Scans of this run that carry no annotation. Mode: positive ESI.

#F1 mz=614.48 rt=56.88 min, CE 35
ProductMz	RA
326.95	14
370.90	11
396.82	11
414.90	999
415.98	12
596.76	725
597.88	19

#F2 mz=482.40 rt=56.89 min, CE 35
ProductMz	RA
282.81	300
464.75	999

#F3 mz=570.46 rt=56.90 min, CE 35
ProductMz	RA
176.71	12
370.90	999
371.99	17
552.78	971
553.79	39

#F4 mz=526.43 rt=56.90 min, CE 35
ProductMz	RA
326.83	688
327.92	15
508.82	999
509.88	36

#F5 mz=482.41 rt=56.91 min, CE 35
ProductMz	RA
282.86	337
464.71	999

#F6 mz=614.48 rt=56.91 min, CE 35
ProductMz	RA
414.86	999
416.00	10
596.82	706

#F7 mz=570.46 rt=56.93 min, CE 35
ProductMz	RA
370.85	960
372.01	33
552.80	999
553.91	29

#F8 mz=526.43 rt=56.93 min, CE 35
ProductMz	RA
326.88	688
327.89	16
508.83	999
509.90	31

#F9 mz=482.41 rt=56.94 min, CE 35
ProductMz	RA
282.86	315
464.73	999

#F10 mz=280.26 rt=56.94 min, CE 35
ProductMz	RA
262.94	13
279.89	999

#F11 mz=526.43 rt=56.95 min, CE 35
ProductMz	RA
326.87	659
328.04	13
508.79	999
509.80	23

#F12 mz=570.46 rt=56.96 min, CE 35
ProductMz	RA
370.85	999
371.88	14
552.81	971
553.94	20

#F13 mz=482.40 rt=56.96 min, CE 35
ProductMz	RA
282.80	299
464.76	999
482.76	16

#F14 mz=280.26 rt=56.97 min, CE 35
ProductMz	RA
262.91	999

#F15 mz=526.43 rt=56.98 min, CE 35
ProductMz	RA
326.90	637
327.99	13
508.73	999
509.82	30
526.81	18

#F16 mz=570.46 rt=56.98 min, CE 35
ProductMz	RA
370.93	999
371.94	26
552.23	104
552.85	912
553.85	40

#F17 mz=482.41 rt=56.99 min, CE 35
ProductMz	RA
282.89	301
464.75	999

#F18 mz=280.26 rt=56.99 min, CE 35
ProductMz	RA
263.05	10
279.89	999

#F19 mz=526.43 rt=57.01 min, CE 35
ProductMz	RA
326.82	608
327.94	22
508.79	999
509.88	43

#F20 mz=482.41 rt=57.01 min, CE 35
ProductMz	RA
282.87	311
464.73	999

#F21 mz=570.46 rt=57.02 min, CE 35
ProductMz	RA
176.81	12
370.94	999
371.87	33
552.17	69
552.81	938
553.87	43

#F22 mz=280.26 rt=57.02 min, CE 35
ProductMz	RA
262.90	999

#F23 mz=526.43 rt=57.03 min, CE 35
ProductMz	RA
326.87	615
327.84	17
508.78	999
509.77	30

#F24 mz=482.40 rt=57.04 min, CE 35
ProductMz	RA
282.83	303
464.78	999

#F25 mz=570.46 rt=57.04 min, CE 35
ProductMz	RA
370.93	999
534.82	10
552.80	996
553.89	19

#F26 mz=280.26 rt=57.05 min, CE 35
ProductMz	RA
262.93	999

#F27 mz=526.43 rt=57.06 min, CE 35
ProductMz	RA
326.91	615
328.00	12
508.82	999
509.95	18

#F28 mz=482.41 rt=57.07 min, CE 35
ProductMz	RA
282.85	258
464.75	999

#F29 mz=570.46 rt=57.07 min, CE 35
ProductMz	RA
264.83	12
370.89	981
371.92	16
552.25	103
552.86	890
554.00	27
570.25	999

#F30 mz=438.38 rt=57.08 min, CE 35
ProductMz	RA
238.86	80
420.73	999

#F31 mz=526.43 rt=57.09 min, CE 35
ProductMz	RA
326.84	621
328.00	11
508.77	999
509.83	34

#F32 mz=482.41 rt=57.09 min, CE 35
ProductMz	RA
282.92	283
464.76	999

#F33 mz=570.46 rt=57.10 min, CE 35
ProductMz	RA
282.93	11
352.80	11
370.85	994
371.95	36
552.83	999
553.83	37

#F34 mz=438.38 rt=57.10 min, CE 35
ProductMz	RA
238.90	84
420.75	999

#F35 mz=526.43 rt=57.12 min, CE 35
ProductMz	RA
326.88	633
327.84	17
508.20	99
508.81	999
509.77	35

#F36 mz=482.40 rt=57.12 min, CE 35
ProductMz	RA
282.87	275
464.78	999

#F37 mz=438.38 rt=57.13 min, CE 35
ProductMz	RA
238.83	80
420.78	999

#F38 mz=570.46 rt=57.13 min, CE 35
ProductMz	RA
370.86	706
371.85	15
552.79	740
553.92	19
570.10	999

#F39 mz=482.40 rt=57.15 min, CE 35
ProductMz	RA
282.85	249
464.76	999
482.72	11

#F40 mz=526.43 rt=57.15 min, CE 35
ProductMz	RA
326.92	663
508.20	86
508.83	999
509.68	14

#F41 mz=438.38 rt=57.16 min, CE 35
ProductMz	RA
238.82	82
420.72	999
438.75	12

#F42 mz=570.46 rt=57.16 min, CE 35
ProductMz	RA
370.88	954
371.93	56
552.73	999
553.95	58

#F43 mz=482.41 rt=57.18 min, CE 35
ProductMz	RA
282.90	244
464.73	999

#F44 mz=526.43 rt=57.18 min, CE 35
ProductMz	RA
326.85	691
327.99	28
508.24	132
508.86	999
509.90	49

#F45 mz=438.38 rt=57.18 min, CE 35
ProductMz	RA
238.79	68
420.73	999

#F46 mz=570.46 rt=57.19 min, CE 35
ProductMz	RA
370.89	709
371.96	17
552.83	659
553.86	32
570.10	999

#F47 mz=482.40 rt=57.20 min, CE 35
ProductMz	RA
282.82	237
464.75	999

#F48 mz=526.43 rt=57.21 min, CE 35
ProductMz	RA
326.91	682
327.97	12
508.25	138
508.85	999
509.78	31

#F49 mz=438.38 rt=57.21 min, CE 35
ProductMz	RA
238.80	77
420.72	999

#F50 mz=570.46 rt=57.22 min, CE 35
ProductMz	RA
370.90	999
371.91	21
552.20	111
552.87	889
553.86	38

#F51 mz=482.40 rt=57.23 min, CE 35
ProductMz	RA
282.85	222
464.75	999

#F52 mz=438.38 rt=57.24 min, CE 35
ProductMz	RA
238.87	79
420.73	999

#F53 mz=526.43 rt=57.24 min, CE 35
ProductMz	RA
326.87	662
508.82	999
509.79	17

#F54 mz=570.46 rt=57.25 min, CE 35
ProductMz	RA
370.88	999
372.05	24
552.79	938
553.79	40

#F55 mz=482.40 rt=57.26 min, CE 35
ProductMz	RA
282.83	231
464.73	999

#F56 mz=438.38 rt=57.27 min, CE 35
ProductMz	RA
238.85	83
420.75	999

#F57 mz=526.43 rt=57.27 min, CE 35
ProductMz	RA
326.87	623
508.76	999
509.79	12

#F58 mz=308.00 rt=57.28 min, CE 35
ProductMz	RA
145.90	1
148.83	1
179.00	1
191.04	1
243.96	1
248.78	1
262.14	1
266.26	1
266.90	1
279.82	1
289.20	1
289.86	1
290.80	1
297.76	1
307.64	999

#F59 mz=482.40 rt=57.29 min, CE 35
ProductMz	RA
282.84	240
464.82	999
482.73	10

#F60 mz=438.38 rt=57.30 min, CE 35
ProductMz	RA
238.79	71
420.76	999

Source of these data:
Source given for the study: Solanum lycopersicum
MS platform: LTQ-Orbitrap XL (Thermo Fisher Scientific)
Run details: ecotype: Micro-Tom; dev stage: stage 3 fruit; cultivar: Micro-Tom
Title: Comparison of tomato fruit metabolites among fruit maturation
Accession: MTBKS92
